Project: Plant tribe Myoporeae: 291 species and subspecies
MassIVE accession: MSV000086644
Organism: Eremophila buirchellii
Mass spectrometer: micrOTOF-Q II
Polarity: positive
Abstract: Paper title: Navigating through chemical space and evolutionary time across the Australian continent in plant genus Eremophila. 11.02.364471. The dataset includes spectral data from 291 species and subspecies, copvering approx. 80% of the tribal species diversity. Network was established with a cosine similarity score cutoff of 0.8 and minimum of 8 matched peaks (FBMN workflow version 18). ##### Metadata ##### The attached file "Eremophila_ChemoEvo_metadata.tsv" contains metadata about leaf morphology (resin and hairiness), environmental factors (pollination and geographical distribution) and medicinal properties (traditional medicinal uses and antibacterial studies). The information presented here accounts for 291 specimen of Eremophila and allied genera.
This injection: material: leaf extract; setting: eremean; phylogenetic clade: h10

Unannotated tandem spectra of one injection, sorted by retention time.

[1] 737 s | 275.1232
(79.055 12)
(81.069 7)
(83.050 9)
(91.055 7)
(95.013 100)
(96.016 9)
(99.052 9)
(105.067 5)
(107.047 7)
(107.084 7)
(119.091 6)
(133.069 11)
(135.080 36)
(137.026 7)
(137.120 7)
(151.077 10)

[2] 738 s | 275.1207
(81.082 5)
(95.011 100)
(95.047 6)
(95.092 8)
(96.017 5)
(99.052 6)
(105.076 6)
(107.047 10)
(107.081 10)
(109.100 6)
(123.072 4)
(135.084 18)
(137.092 7)
(151.074 5)
(165.119 5)

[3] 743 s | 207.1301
(65.039 12)
(67.056 13)
(77.038 27)
(79.054 60)
(81.032 8)
(81.069 35)
(83.049 100)
(91.056 51)
(92.056 7)
(93.070 21)
(94.081 5)
(95.051 7)
(95.086 10)
(103.057 10)
(105.069 82)
(106.073 6)
(107.053 7)
(107.083 13)
(109.064 11)
(115.056 9)
(117.071 14)
(119.047 5)
(119.083 35)
(121.102 28)
(128.062 19)
(129.066 24)
(130.081 5)
(131.093 7)
(132.088 6)
(133.102 7)
(135.071 5)
(141.070 23)
(142.103 6)
(143.080 7)
(155.090 7)
(156.086 9)

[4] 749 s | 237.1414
(67.060 4)
(69.070 4)
(81.071 5)
(83.047 9)
(91.054 5)
(93.068 10)
(94.069 4)
(95.013 100)
(95.088 5)
(97.027 4)
(107.085 10)
(109.063 4)
(109.100 14)
(119.091 9)
(121.101 7)
(123.116 5)
(131.087 6)
(135.128 4)
(143.087 4)
(151.082 6)
(189.124 5)

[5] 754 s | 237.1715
(81.071 9)
(83.045 2)
(93.067 2)
(95.013 100)
(95.089 2)
(96.018 7)
(101.022 2)
(105.071 2)
(107.085 3)
(109.066 3)
(109.102 11)
(117.071 3)
(121.065 8)
(121.100 2)
(133.071 2)
(133.100 2)
(135.080 10)

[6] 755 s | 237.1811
(67.055 5)
(69.071 3)
(71.048 3)
(79.055 2)
(81.068 6)
(83.047 3)
(91.053 5)
(93.072 2)
(95.013 100)
(95.084 6)
(96.016 5)
(105.065 3)
(107.089 4)
(108.087 3)
(109.060 2)
(109.102 9)
(111.076 2)
(119.083 6)
(121.065 12)
(132.084 3)
(135.082 12)
(136.083 3)
(137.131 2)
(145.103 3)
(147.116 4)
(151.102 2)
(159.115 4)
(163.119 2)
(173.130 3)

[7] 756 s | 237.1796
(67.055 7)
(69.069 5)
(71.049 3)
(81.068 23)
(83.049 9)
(83.092 4)
(91.054 5)
(93.069 16)
(95.012 100)
(95.090 7)
(96.019 4)
(105.071 9)
(107.090 11)
(108.104 3)
(109.070 4)
(109.099 24)
(111.077 3)
(115.054 7)
(118.071 3)
(119.085 14)
(121.066 37)
(122.067 6)
(123.076 3)
(129.070 3)
(131.113 4)
(133.099 6)
(135.083 40)
(136.081 5)
(145.099 5)
(147.078 6)
(147.116 5)
(151.117 3)
(152.119 3)
(159.112 6)
(161.120 4)

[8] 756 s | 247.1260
(83.049 100)
(93.068 5)
(95.013 37)
(117.079 6)
(119.087 9)
(121.099 4)
(135.088 6)
(145.062 7)
(147.082 16)
(149.062 5)
(173.063 8)
(175.073 5)
(217.133 5)

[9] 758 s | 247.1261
(83.049 100)
(84.052 4)
(85.061 4)
(93.067 4)
(95.013 39)
(105.089 4)
(107.081 4)
(117.069 5)
(119.084 4)
(121.105 3)
(145.065 5)
(147.084 5)
(149.062 6)
(159.081 10)
(159.169 3)
(187.073 4)

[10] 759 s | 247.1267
(59.049 3)
(83.050 100)
(84.053 12)
(91.048 5)
(95.012 56)
(95.091 4)
(96.021 5)
(107.081 3)
(119.084 6)
(129.066 5)
(131.049 4)
(133.101 4)
(145.066 4)
(145.097 6)
(147.087 6)
(159.083 6)
(159.121 4)
(171.108 4)
(174.136 3)
(247.128 5)

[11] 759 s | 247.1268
(83.050 100)
(84.053 4)
(85.061 3)
(91.056 4)
(95.013 32)
(105.074 4)
(107.048 5)
(107.105 3)
(117.067 3)
(119.085 6)
(125.021 3)
(134.047 4)
(135.082 5)
(145.061 4)
(145.097 6)
(147.085 7)
(157.103 3)
(159.079 8)
(159.116 5)
(160.096 3)
(163.076 11)
(168.090 3)
(173.128 5)
(175.066 4)
(196.081 3)
(200.081 3)
(203.136 3)

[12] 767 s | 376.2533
(84.061 39)
(292.209 64)
(293.184 63)
(293.253 31)
(302.183 100)
(302.249 55)
(358.247 55)
(369.947 30)

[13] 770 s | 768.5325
(376.262 100)
(377.261 31)
(378.262 3)
(393.292 66)
(393.412 3)
(394.282 17)
(395.290 3)
(401.202 3)
(440.348 3)

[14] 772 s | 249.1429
(79.054 5)
(81.032 2)
(81.069 5)
(83.049 33)
(85.065 5)
(91.055 5)
(93.069 4)
(95.013 100)
(96.016 5)
(97.064 4)
(105.072 2)
(119.085 9)
(121.101 8)
(125.059 3)
(129.069 5)
(147.080 27)
(148.083 4)
(151.077 4)

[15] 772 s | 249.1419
(79.055 5)
(81.070 4)
(83.049 35)
(91.054 4)
(93.070 4)
(95.013 100)
(96.017 6)
(119.085 8)
(121.102 6)
(125.059 2)
(129.070 5)
(147.080 28)
(148.084 3)
(151.074 2)

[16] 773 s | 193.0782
(68.999 5)
(77.038 9)
(79.053 46)
(81.034 40)
(81.068 29)
(83.050 9)
(83.077 9)
(91.055 100)
(92.055 9)
(93.070 10)
(94.069 5)
(95.013 82)
(103.054 15)
(104.058 7)
(105.070 9)
(107.045 16)
(107.087 8)
(117.069 27)
(119.085 83)
(128.060 14)
(129.069 64)
(132.055 8)
(133.066 5)
(142.940 6)
(147.079 58)
(147.140 8)
(148.083 12)
(155.064 5)
(160.944 5)

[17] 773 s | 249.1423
(79.054 3)
(81.070 4)
(83.049 33)
(84.053 2)
(91.054 3)
(93.070 4)
(95.013 100)
(96.017 5)
(119.085 7)
(121.102 6)
(125.059 2)
(129.070 5)
(147.080 26)
(148.084 2)
(151.076 2)

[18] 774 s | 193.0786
(55.024 4)
(69.032 6)
(77.039 18)
(78.046 4)
(79.053 52)
(81.033 44)
(81.070 43)
(83.050 10)
(91.056 98)
(92.057 11)
(93.071 11)
(95.014 96)
(97.063 21)
(103.053 18)
(104.058 14)
(105.068 25)
(107.051 12)
(108.060 5)
(115.053 6)
(117.071 37)
(118.070 5)
(119.085 100)
(120.084 11)
(128.064 28)
(128.913 5)
(129.070 69)
(130.073 6)
(130.100 4)
(131.053 9)
(131.081 6)
(132.057 25)
(145.067 5)
(147.081 75)
(148.083 14)
(149.081 5)
(155.063 5)

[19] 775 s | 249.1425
(79.054 4)
(81.070 3)
(83.049 34)
(91.054 3)
(93.070 4)
(95.013 100)
(96.017 5)
(105.069 2)
(119.086 7)
(121.101 7)
(129.070 5)
(147.081 24)
(148.084 3)
(151.075 2)

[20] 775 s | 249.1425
(79.054 4)
(81.070 3)
(83.049 35)
(91.055 3)
(93.070 3)
(95.013 100)
(96.017 5)
(119.086 8)
(121.101 6)
(129.070 5)
(147.081 24)
(148.084 2)
(151.075 2)

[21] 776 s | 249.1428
(79.054 4)
(81.070 4)
(83.049 35)
(91.054 3)
(93.070 4)
(95.013 100)
(96.016 5)
(119.085 7)
(121.101 7)
(129.070 5)
(147.080 25)
(148.084 2)
(151.075 2)

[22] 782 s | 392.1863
(144.044 3)
(200.132 3)
(228.087 4)
(259.119 5)
(268.121 100)
(269.125 17)
(270.119 2)
(277.123 13)
(376.261 59)
(376.373 3)
(377.262 7)

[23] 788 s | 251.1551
(79.055 4)
(81.070 3)
(83.049 34)
(84.052 4)
(91.055 3)
(93.070 3)
(95.013 100)
(96.017 9)
(105.070 2)
(119.086 6)
(121.101 7)
(129.070 5)
(147.081 21)
(148.085 4)

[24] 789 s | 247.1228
(79.054 4)
(81.070 4)
(83.049 35)
(91.055 3)
(93.070 3)
(95.013 100)
(119.086 6)
(121.101 6)
(129.071 5)
(147.080 24)
(151.075 3)

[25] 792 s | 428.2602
(83.047 13)
(95.049 50)
(95.085 11)
(113.096 51)
(119.086 17)
(123.116 12)
(133.102 20)
(151.074 12)
(173.141 11)
(175.147 35)
(177.127 26)
(191.144 80)
(192.143 11)
(201.130 100)
(202.133 26)
(203.143 16)
(209.154 12)
(219.140 44)
(231.133 15)
(233.150 15)
(237.148 44)
(238.145 14)
(241.195 12)
(247.133 18)
(249.151 11)
(255.158 15)
(269.188 20)
(297.175 79)
(298.177 15)
(315.191 40)
(316.204 13)
(333.208 17)
(334.210 18)
(357.201 10)
(375.216 48)
(376.221 18)

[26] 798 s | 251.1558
(79.054 3)
(81.033 2)
(81.069 4)
(83.049 37)
(84.052 4)
(91.053 4)
(93.070 3)
(95.013 100)
(96.016 10)
(105.069 2)
(119.086 6)
(121.101 6)
(125.060 2)
(129.071 4)
(147.080 20)
(148.084 6)
(151.074 2)

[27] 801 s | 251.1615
(79.054 3)
(81.069 4)
(83.049 38)
(84.052 4)
(91.054 3)
(93.070 4)
(95.013 100)
(96.016 12)
(105.070 2)
(119.086 6)
(121.101 7)
(129.070 5)
(147.081 22)
(148.085 4)

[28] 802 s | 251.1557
(79.053 4)
(81.070 4)
(83.049 36)
(84.053 4)
(91.054 4)
(93.070 3)
(95.013 100)
(96.016 11)
(105.069 2)
(119.085 9)
(121.102 7)
(125.060 2)
(129.069 5)
(147.080 23)
(148.084 6)
(151.075 2)

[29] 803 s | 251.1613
(79.054 4)
(81.069 5)
(83.049 34)
(84.053 4)
(91.053 4)
(93.071 3)
(95.013 100)
(96.016 9)
(105.069 2)
(119.085 8)
(121.101 6)
(129.070 4)
(147.081 22)
(148.084 6)
(151.077 2)

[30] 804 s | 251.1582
(79.054 5)
(81.033 2)
(81.070 3)
(83.049 37)
(84.053 4)
(91.055 3)
(93.070 4)
(95.013 100)
(96.017 10)
(105.069 3)
(119.086 6)
(121.102 6)
(129.070 5)
(147.081 23)
(148.082 6)
(151.076 3)
